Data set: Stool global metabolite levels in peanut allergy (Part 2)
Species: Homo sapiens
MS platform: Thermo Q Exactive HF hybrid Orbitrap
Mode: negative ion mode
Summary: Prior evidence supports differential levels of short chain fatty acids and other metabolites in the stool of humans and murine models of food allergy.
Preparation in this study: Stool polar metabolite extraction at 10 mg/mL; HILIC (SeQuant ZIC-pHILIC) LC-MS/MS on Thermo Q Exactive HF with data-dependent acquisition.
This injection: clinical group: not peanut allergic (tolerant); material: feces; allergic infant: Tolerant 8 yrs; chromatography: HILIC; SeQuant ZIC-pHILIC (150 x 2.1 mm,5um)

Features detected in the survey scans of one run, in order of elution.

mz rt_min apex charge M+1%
271.2280 2.93 1.1e7 1 13
295.2278 2.93 4.1e6 1 13
267.1511 2.93 1.0e6 2 31
257.1759 2.93 9.3e5 1 13
309.2071 2.93 7.7e5 1 13
308.1188 2.93 6.5e5 2 28
303.1964 2.93 5.0e5 1 32
225.1857 2.93 3.9e5 - -
515.4411 2.93 3.9e5 1 14
316.1350 2.93 3.5e5 - -
479.3378 2.93 3.3e5 - -
276.1569 2.93 2.7e5 - -
293.1759 2.93 2.7e5 - -
199.1699 2.96 3.2e6 1 11
311.2227 2.96 2.0e6 1 18
299.3522 2.96 6.3e5 - -
213.1856 2.96 6.1e5 - -
240.1277 2.96 5.9e5 2 26
253.1809 2.96 5.7e5 2 30
267.1966 2.96 2.7e5 - -
239.1197 2.99 5.1e5 2 38
267.1331 2.99 4.0e5 2 24
241.1807 2.99 3.8e5 - -
299.2016 2.99 3.6e5 - -
185.1542 2.99 3.1e5 - -
233.1198 2.99 3.1e5 - -
415.2160 2.99 2.5e5 - -
315.2541 3.02 6.2e6 1 14
313.2385 3.02 4.4e6 1 16
471.2023 3.02 2.3e6 1 29
252.1730 3.02 5.3e5 2 35
240.1730 3.02 5.1e5 2 25
441.2283 3.02 4.3e5 1 33
413.2006 3.02 4.0e5 1 27
477.3221 3.02 3.2e5 - -
251.1653 3.02 3.0e5 2 26
243.1964 3.02 2.7e5 - -
455.2081 3.05 2.4e7 1 19
473.2181 3.05 2.8e6 1 23
171.1385 3.05 2.4e6 1 8
